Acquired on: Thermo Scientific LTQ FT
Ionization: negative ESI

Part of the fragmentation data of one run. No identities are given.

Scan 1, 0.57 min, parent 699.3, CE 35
652.9[100%], 537.8[62%], 619.0[59%], 347.8[46%], 593.0[46%], 651.8[44%], 653.8[41%], 640.8[41%], 594.1[38%], 642.7[28%]

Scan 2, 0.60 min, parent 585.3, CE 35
367.1[100%], 409.1[22%], 368.2[19%], 235.1[9%], 349.3[7%], 410.2[4%], 421.2[3%]

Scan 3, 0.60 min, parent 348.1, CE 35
304.0[100%], 207.0[97%], 290.9[41%], 278.9[7%], 304.9[6%], 208.0[4%], 281.0[3%], 320.9[2%]

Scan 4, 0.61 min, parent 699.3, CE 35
652.7[100%], 640.8[95%], 593.0[58%], 653.9[44%], 618.9[43%], 538.0[37%], 651.7[37%], 630.0[31%], 642.8[27%], 630.7[23%]

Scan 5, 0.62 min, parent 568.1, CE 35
347.9[100%], 207.1[20%], 521.7[19%], 520.7[15%], 522.7[14%], 500.6[13%], 498.7[11%], 304.0[10%], 348.9[8%], 499.6[5%]

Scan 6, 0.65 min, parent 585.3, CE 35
367.2[100%], 409.1[21%], 368.3[19%], 235.1[12%], 349.2[6%], 421.2[5%], 410.2[4%], 217.1[3%], 538.0[2%]

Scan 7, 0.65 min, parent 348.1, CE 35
207.0[100%], 304.0[96%], 290.8[41%], 305.0[8%], 278.9[5%], 208.1[4%], 303.0[3%], 280.9[3%], 300.9[2%]

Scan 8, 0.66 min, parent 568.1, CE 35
347.8[100%], 520.9[27%], 521.8[25%], 207.0[24%], 500.7[23%], 304.0[23%], 498.8[15%], 520.2[13%], 522.8[12%], 499.8[11%]

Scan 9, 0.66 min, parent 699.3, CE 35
652.8[100%], 593.0[88%], 537.9[75%], 653.9[65%], 629.7[32%], 619.0[31%], 641.0[25%], 642.8[23%], 630.6[20%], 641.9[19%]

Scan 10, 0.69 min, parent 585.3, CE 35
367.1[100%], 409.1[20%], 368.2[18%], 235.1[6%], 410.2[5%], 349.2[5%], 421.2[3%], 539.7[2%]

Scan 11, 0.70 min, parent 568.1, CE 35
347.9[100%], 520.8[26%], 207.1[24%], 521.9[16%], 304.1[14%], 500.7[13%], 522.8[9%], 432.7[8%], 508.9[8%], 498.9[7%]

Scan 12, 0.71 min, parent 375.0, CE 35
132.9[100%], 329.8[50%], 330.8[46%], 328.8[46%], 316.8[23%], 306.9[12%], 355.9[9%], 114.9[9%], 318.9[9%], 328.0[7%]

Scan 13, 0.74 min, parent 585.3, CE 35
367.1[100%], 409.1[28%], 368.1[20%], 235.1[7%], 410.1[7%], 421.2[6%], 349.2[4%], 539.8[2%]

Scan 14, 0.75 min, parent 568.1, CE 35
347.8[100%], 207.1[13%], 304.0[12%], 521.8[12%], 500.7[10%], 520.8[10%], 498.6[9%], 500.0[7%], 522.8[6%], 520.0[6%]

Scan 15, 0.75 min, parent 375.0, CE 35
133.0[100%], 330.7[72%], 329.6[66%], 328.6[65%], 331.8[23%], 306.9[20%], 317.0[16%], 305.9[14%], 307.9[13%], 358.1[8%]

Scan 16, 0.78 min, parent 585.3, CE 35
367.1[100%], 409.2[25%], 368.2[19%], 235.1[9%], 349.3[5%], 421.1[5%], 410.2[4%], 217.0[3%], 539.0[3%]

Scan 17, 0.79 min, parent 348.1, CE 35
207.0[100%], 304.0[94%], 290.8[37%], 305.1[12%], 208.0[6%], 278.8[4%]

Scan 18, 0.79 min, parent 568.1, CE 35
347.8[100%], 304.1[17%], 521.8[17%], 207.0[17%], 521.0[16%], 500.7[14%], 498.8[12%], 520.2[9%], 431.9[6%], 548.6[5%]

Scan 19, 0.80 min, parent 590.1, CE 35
522.7[100%], 449.0[77%], 532.0[60%], 304.1[59%], 207.0[50%], 542.0[36%], 520.6[30%], 543.8[30%], 542.9[30%], 496.9[26%]

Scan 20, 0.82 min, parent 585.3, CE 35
367.2[100%], 409.2[25%], 368.2[20%], 235.2[10%], 410.2[6%], 421.2[5%], 349.1[4%], 216.8[2%], 539.6[2%]

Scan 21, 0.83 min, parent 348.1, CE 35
304.0[100%], 206.9[99%], 290.9[41%], 305.0[7%], 278.8[6%], 208.1[3%], 303.0[2%]

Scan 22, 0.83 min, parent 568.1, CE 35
347.9[100%], 304.1[22%], 207.1[21%], 500.8[13%], 520.9[13%], 522.9[12%], 521.8[12%], 432.6[9%], 499.8[8%], 498.7[4%]

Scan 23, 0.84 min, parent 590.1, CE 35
522.8[100%], 448.9[61%], 531.9[47%], 304.0[43%], 206.9[43%], 542.6[40%], 543.7[28%], 544.7[23%], 532.8[19%], 520.4[17%]

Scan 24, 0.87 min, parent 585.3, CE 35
367.2[100%], 409.1[22%], 368.1[19%], 235.0[10%], 410.1[4%], 421.2[4%], 349.1[4%]

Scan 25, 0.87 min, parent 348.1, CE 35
304.0[100%], 207.0[99%], 290.9[38%], 278.9[6%], 305.0[5%], 208.1[3%], 302.8[2%], 280.9[2%]

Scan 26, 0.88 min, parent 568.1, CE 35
347.8[100%], 304.1[18%], 207.0[13%], 520.9[11%], 500.7[10%], 522.8[10%], 498.7[5%], 499.7[5%], 522.0[4%], 322.8[4%]

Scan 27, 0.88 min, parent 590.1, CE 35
448.9[100%], 522.8[96%], 304.1[74%], 207.0[67%], 531.9[60%], 543.7[43%], 520.7[34%], 542.7[26%], 544.6[26%], 496.9[22%]

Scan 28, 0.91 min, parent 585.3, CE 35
367.1[100%], 409.1[24%], 368.1[15%], 235.2[9%], 421.1[6%], 349.1[5%], 410.1[4%], 516.6[4%], 215.0[2%], 538.9[2%]

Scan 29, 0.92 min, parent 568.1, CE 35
347.8[100%], 207.0[18%], 304.1[18%], 520.6[13%], 500.8[11%], 521.8[9%], 522.7[8%], 498.7[7%], 499.8[6%], 349.2[6%]

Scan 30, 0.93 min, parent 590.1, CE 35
522.6[100%], 448.9[83%], 304.2[77%], 531.9[69%], 207.0[50%], 543.8[44%], 542.3[29%], 496.7[22%], 544.8[18%], 450.0[16%]

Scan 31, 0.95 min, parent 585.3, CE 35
367.1[100%], 409.2[20%], 368.1[18%], 235.1[9%], 349.3[5%], 410.2[5%], 421.0[5%], 537.7[3%], 217.0[2%]

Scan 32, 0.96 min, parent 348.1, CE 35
304.0[100%], 207.0[96%], 290.9[38%], 278.9[6%], 208.0[4%], 305.0[3%], 281.0[2%], 303.0[2%]

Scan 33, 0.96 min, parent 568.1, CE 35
347.9[100%], 304.1[20%], 206.9[19%], 522.1[16%], 500.7[12%], 498.7[7%], 349.0[7%], 499.8[6%], 521.1[5%], 522.9[4%]

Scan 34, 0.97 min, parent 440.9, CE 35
221.0[100%], 219.0[96%], 372.8[37%], 286.9[23%], 219.9[19%], 160.9[17%], 394.5[15%], 304.9[14%], 395.9[12%], 422.9[11%]

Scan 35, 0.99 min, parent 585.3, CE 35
367.1[100%], 409.1[25%], 368.1[18%], 235.1[8%], 410.1[8%], 421.2[5%], 349.2[5%], 516.8[3%], 539.7[3%], 538.8[2%]

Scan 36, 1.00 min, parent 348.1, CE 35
304.0[100%], 207.0[90%], 290.8[36%], 278.9[6%], 305.0[6%], 208.1[3%], 302.8[3%]

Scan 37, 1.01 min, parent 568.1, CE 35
347.9[100%], 207.0[20%], 304.1[16%], 500.8[12%], 520.7[10%], 498.8[10%], 521.7[10%], 522.7[8%], 500.0[6%], 348.7[5%]

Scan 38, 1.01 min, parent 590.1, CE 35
522.7[100%], 448.8[82%], 207.1[59%], 304.0[58%], 542.8[38%], 532.0[37%], 544.7[31%], 543.8[26%], 520.7[21%], 496.8[14%]

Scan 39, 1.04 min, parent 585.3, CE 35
367.2[100%], 368.1[22%], 409.2[21%], 235.1[7%], 421.3[5%], 349.1[5%], 410.2[5%], 538.8[3%], 217.0[3%]

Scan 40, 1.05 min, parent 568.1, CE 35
347.9[100%], 304.0[22%], 207.0[21%], 500.6[13%], 521.7[11%], 348.9[7%], 522.8[7%], 520.7[7%], 498.5[7%], 323.0[7%]

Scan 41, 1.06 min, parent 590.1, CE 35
522.8[100%], 448.9[98%], 532.0[82%], 207.0[76%], 304.0[47%], 544.6[35%], 520.7[32%], 543.7[27%], 496.8[22%], 533.0[21%]

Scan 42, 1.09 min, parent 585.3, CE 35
367.2[100%], 409.1[26%], 368.2[20%], 235.2[8%], 421.1[5%], 349.1[5%], 410.1[4%], 538.7[3%], 539.8[3%], 217.0[2%]

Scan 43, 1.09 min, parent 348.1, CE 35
207.1[100%], 304.0[98%], 290.8[36%], 305.0[8%], 278.9[7%], 208.1[5%], 302.8[5%], 280.8[2%]

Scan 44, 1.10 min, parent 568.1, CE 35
347.8[100%], 304.1[21%], 207.0[18%], 522.8[9%], 520.9[8%], 498.7[8%], 500.8[7%], 508.7[6%], 522.0[6%], 499.6[5%]

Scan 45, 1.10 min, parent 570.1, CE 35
347.8[100%], 348.8[28%], 500.6[21%], 502.8[19%], 304.1[17%], 207.1[13%], 524.7[11%], 522.9[9%], 501.9[9%], 523.8[8%]

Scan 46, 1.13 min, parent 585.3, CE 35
367.2[100%], 409.1[25%], 368.3[18%], 235.0[9%], 410.2[6%], 349.2[6%], 421.4[4%], 516.7[3%], 217.0[2%], 538.8[2%]

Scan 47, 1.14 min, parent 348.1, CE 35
207.0[100%], 304.0[97%], 290.8[37%], 278.8[7%], 208.1[5%], 305.2[5%], 302.8[3%], 280.9[3%]

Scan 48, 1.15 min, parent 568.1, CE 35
347.8[100%], 304.1[14%], 207.0[12%], 500.6[11%], 520.7[8%], 521.9[8%], 498.6[7%], 348.9[5%], 522.8[5%], 499.7[5%]

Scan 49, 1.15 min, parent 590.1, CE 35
522.8[100%], 449.0[92%], 304.0[66%], 206.9[61%], 531.9[59%], 544.8[46%], 533.0[26%], 542.7[23%], 543.6[20%], 449.9[19%]

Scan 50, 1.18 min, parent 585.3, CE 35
367.1[100%], 409.2[20%], 368.3[17%], 235.1[10%], 410.2[5%], 349.1[4%], 421.2[4%], 538.7[3%]

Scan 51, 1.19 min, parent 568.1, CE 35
347.9[100%], 207.1[29%], 304.0[20%], 347.2[11%], 500.7[9%], 349.0[8%], 521.9[7%], 521.0[5%], 499.9[5%], 522.7[4%]

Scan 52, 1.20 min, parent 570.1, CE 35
347.8[100%], 348.8[26%], 207.1[23%], 304.0[22%], 502.7[21%], 500.7[15%], 523.7[14%], 524.6[11%], 349.8[10%], 522.6[7%]

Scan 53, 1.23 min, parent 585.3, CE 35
367.1[100%], 409.2[21%], 368.1[19%], 235.1[9%], 410.1[8%], 349.2[7%], 421.1[5%], 539.8[3%], 236.2[3%], 539.0[2%]

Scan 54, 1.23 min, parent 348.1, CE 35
207.0[100%], 304.0[97%], 290.8[36%], 305.0[7%], 302.8[6%], 208.1[5%], 278.9[5%], 280.8[2%]

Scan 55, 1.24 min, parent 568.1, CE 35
347.8[100%], 207.0[23%], 304.1[15%], 500.8[14%], 499.7[8%], 520.7[7%], 498.8[7%], 522.8[6%], 218.9[6%], 348.7[5%]

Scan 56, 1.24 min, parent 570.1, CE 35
347.8[100%], 348.8[35%], 500.7[21%], 502.9[15%], 523.8[14%], 207.0[14%], 304.0[11%], 502.1[11%], 525.0[10%], 349.8[8%]

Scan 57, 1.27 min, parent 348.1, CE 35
207.0[100%], 304.0[98%], 291.0[31%], 305.0[8%], 278.9[7%], 208.1[6%], 302.8[3%]

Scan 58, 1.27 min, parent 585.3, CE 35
367.1[100%], 409.1[26%], 368.1[20%], 235.1[9%], 421.1[7%], 349.2[4%], 538.8[4%], 410.2[3%], 539.9[3%], 350.3[2%]

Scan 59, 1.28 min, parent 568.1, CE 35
347.8[100%], 304.1[15%], 207.1[13%], 500.2[11%], 522.8[8%], 520.5[7%], 521.4[6%], 348.8[5%], 548.9[5%], 430.9[4%]

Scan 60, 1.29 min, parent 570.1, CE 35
347.9[100%], 304.1[21%], 348.8[21%], 207.0[20%], 502.8[16%], 501.9[10%], 500.8[9%], 523.9[8%], 524.9[6%], 349.9[6%]

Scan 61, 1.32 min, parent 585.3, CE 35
367.1[100%], 409.1[22%], 368.2[16%], 235.1[8%], 410.2[5%], 349.1[4%], 421.2[3%], 539.7[3%], 537.7[2%]

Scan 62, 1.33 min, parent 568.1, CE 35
347.8[100%], 207.1[23%], 304.1[17%], 500.6[13%], 520.8[7%], 521.9[7%], 522.7[5%], 218.8[4%], 548.6[4%], 508.9[3%]

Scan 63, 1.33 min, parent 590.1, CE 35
522.7[100%], 448.9[81%], 304.2[72%], 531.9[70%], 207.1[46%], 533.0[30%], 449.9[18%], 520.8[18%], 543.7[15%], 542.7[13%]

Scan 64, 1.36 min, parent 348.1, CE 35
304.0[100%], 207.0[97%], 290.8[41%], 305.1[9%], 278.9[6%], 208.0[5%], 281.0[2%]

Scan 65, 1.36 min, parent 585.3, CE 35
367.1[100%], 409.1[22%], 368.3[18%], 235.2[7%], 349.1[6%], 421.2[4%], 539.7[4%], 410.3[4%], 215.0[2%], 516.7[2%]

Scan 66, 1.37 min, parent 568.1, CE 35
347.9[100%], 304.1[23%], 206.9[19%], 500.9[9%], 508.8[7%], 498.8[6%], 510.8[6%], 499.7[5%], 349.0[4%], 522.7[4%]

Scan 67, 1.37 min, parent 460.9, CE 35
402.8[100%], 403.9[13%], 413.7[12%], 207.0[11%], 393.0[11%], 304.1[10%], 414.7[9%], 415.9[8%], 218.9[7%], 161.0[6%]

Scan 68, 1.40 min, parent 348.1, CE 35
207.0[100%], 304.0[99%], 290.9[35%], 278.8[6%], 305.0[4%], 208.1[3%], 302.9[2%], 280.9[2%]

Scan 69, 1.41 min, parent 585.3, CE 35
367.1[100%], 409.1[27%], 368.1[18%], 235.0[8%], 421.0[5%], 539.7[4%], 349.2[3%], 516.8[3%], 537.7[3%], 410.2[3%]

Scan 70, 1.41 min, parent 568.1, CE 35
347.8[100%], 207.1[19%], 508.8[15%], 304.1[15%], 510.8[13%], 500.7[9%], 520.7[9%], 521.8[8%], 218.9[7%], 522.8[6%]

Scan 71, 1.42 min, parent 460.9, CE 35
402.8[100%], 392.9[28%], 207.0[19%], 304.1[16%], 319.0[10%], 403.9[10%], 218.8[10%], 415.9[9%], 413.9[7%], 414.8[6%]

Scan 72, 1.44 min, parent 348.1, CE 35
304.0[100%], 207.0[97%], 291.0[30%], 278.9[5%], 305.1[5%], 208.0[3%], 303.1[3%]

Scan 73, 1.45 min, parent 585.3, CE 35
367.1[100%], 409.1[24%], 368.1[16%], 235.1[8%], 410.2[6%], 421.2[4%], 349.2[3%], 516.7[3%], 217.0[3%], 539.1[3%]

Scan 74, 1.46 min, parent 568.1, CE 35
347.8[100%], 304.0[21%], 207.0[18%], 500.4[14%], 508.7[12%], 510.9[11%], 521.7[7%], 520.6[6%], 498.7[5%], 501.1[5%]

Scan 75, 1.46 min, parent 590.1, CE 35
448.8[100%], 304.0[85%], 522.8[77%], 532.0[76%], 207.0[53%], 521.9[38%], 543.7[28%], 449.9[16%], 305.1[16%], 533.0[15%]

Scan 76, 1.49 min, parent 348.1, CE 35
304.0[100%], 207.0[95%], 290.8[34%], 279.0[5%], 304.9[4%], 302.8[3%], 208.1[2%]

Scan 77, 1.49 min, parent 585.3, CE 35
367.2[100%], 409.1[26%], 368.3[25%], 235.2[10%], 349.2[6%], 410.2[6%], 539.7[4%], 421.2[3%], 537.8[2%], 217.1[2%]

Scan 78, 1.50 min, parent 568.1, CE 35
347.9[100%], 206.9[23%], 304.1[21%], 498.7[9%], 499.9[7%], 500.9[7%], 508.7[7%], 510.9[5%], 522.8[5%], 521.0[5%]

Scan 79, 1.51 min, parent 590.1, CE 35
304.0[100%], 531.9[99%], 448.9[88%], 207.0[72%], 522.8[59%], 522.2[49%], 543.8[41%], 544.7[32%], 533.0[23%], 542.7[20%]

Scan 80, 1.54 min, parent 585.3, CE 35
367.2[100%], 409.1[21%], 368.2[17%], 235.1[7%], 410.2[7%], 349.1[6%], 421.2[4%], 217.0[3%], 539.8[3%], 538.8[3%]

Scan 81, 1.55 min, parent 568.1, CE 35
347.8[100%], 207.0[23%], 304.1[16%], 521.8[10%], 520.6[10%], 522.6[8%], 510.6[7%], 500.7[6%], 549.6[5%], 348.8[5%]

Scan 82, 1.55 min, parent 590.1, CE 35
448.8[100%], 531.9[83%], 522.8[78%], 207.1[61%], 304.0[53%], 532.9[30%], 543.8[19%], 522.1[19%], 544.8[19%], 449.9[16%]

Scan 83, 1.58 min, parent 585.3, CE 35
367.1[100%], 409.1[22%], 368.1[21%], 235.0[9%], 349.2[7%], 410.0[6%], 421.1[6%], 539.8[2%], 217.1[2%], 215.1[2%]

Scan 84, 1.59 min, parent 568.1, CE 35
347.9[100%], 304.1[20%], 207.1[19%], 521.8[9%], 522.8[9%], 520.6[8%], 500.2[6%], 500.8[5%], 219.0[5%], 349.0[5%]

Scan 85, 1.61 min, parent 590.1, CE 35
522.8[100%], 449.0[80%], 304.1[73%], 207.0[69%], 531.8[53%], 449.9[23%], 544.8[19%], 520.7[17%], 543.0[14%], 532.9[12%]

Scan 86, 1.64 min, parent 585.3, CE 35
367.2[100%], 409.1[22%], 368.2[17%], 235.0[7%], 349.1[5%], 410.3[5%], 421.1[4%], 236.1[2%], 537.7[2%]

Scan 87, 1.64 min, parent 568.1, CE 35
347.8[100%], 304.2[17%], 206.9[15%], 500.3[13%], 498.8[6%], 521.8[5%], 348.8[5%], 219.0[4%], 508.8[4%], 520.8[3%]

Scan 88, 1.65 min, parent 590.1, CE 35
448.9[100%], 531.8[93%], 522.8[93%], 304.0[77%], 207.0[60%], 543.8[41%], 542.8[25%], 532.9[20%], 521.9[16%], 520.5[16%]

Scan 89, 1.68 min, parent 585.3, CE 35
367.1[100%], 409.1[31%], 368.2[14%], 235.0[12%], 349.1[5%], 410.3[4%], 217.0[3%], 516.7[3%], 421.1[2%]

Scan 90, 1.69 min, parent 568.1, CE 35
347.8[100%], 303.9[22%], 207.1[21%], 520.7[10%], 500.9[7%], 498.7[6%], 431.9[4%], 510.8[4%], 508.8[3%], 521.8[2%]

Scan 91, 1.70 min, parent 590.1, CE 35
522.8[100%], 449.0[77%], 207.0[58%], 304.0[55%], 531.8[55%], 543.7[21%], 542.6[18%], 520.6[16%], 544.7[16%], 532.7[16%]

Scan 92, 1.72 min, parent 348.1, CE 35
304.0[100%], 207.0[98%], 290.9[35%], 305.1[6%], 279.0[5%], 208.1[4%]

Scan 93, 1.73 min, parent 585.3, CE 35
367.1[100%], 368.2[20%], 409.2[18%], 235.1[8%], 410.2[5%], 349.2[5%], 421.2[3%], 539.8[3%], 217.2[2%], 537.4[2%]

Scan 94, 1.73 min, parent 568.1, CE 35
347.9[100%], 207.0[23%], 304.0[19%], 520.8[10%], 500.1[9%], 498.9[7%], 218.9[6%], 501.0[6%], 521.6[5%], 432.6[4%]

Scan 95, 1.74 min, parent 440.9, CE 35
218.9[100%], 221.0[85%], 220.0[21%], 286.9[21%], 372.8[21%], 162.7[11%], 160.9[11%], 371.9[9%], 394.7[8%], 288.9[8%]

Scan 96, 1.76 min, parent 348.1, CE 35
304.0[100%], 207.0[92%], 291.0[36%], 278.9[6%], 305.1[5%], 208.1[3%]

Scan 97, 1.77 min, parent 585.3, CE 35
367.1[100%], 409.2[20%], 368.2[19%], 235.1[8%], 410.2[6%], 349.2[6%], 421.2[3%], 516.9[3%], 495.9[2%], 216.9[2%]

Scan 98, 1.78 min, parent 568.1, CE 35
347.8[100%], 304.1[15%], 207.1[13%], 521.8[10%], 500.9[9%], 521.0[9%], 522.6[7%], 499.1[5%], 219.1[4%], 498.5[4%]

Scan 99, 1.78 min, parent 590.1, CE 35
522.9[100%], 448.8[93%], 304.1[84%], 207.0[52%], 531.9[43%], 533.0[22%], 544.1[21%], 520.6[19%], 542.9[18%], 521.8[15%]

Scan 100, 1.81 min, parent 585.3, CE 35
367.2[100%], 409.1[20%], 368.2[16%], 235.2[9%], 349.2[6%], 410.1[4%], 421.2[4%], 516.7[3%], 216.9[3%], 538.8[2%]
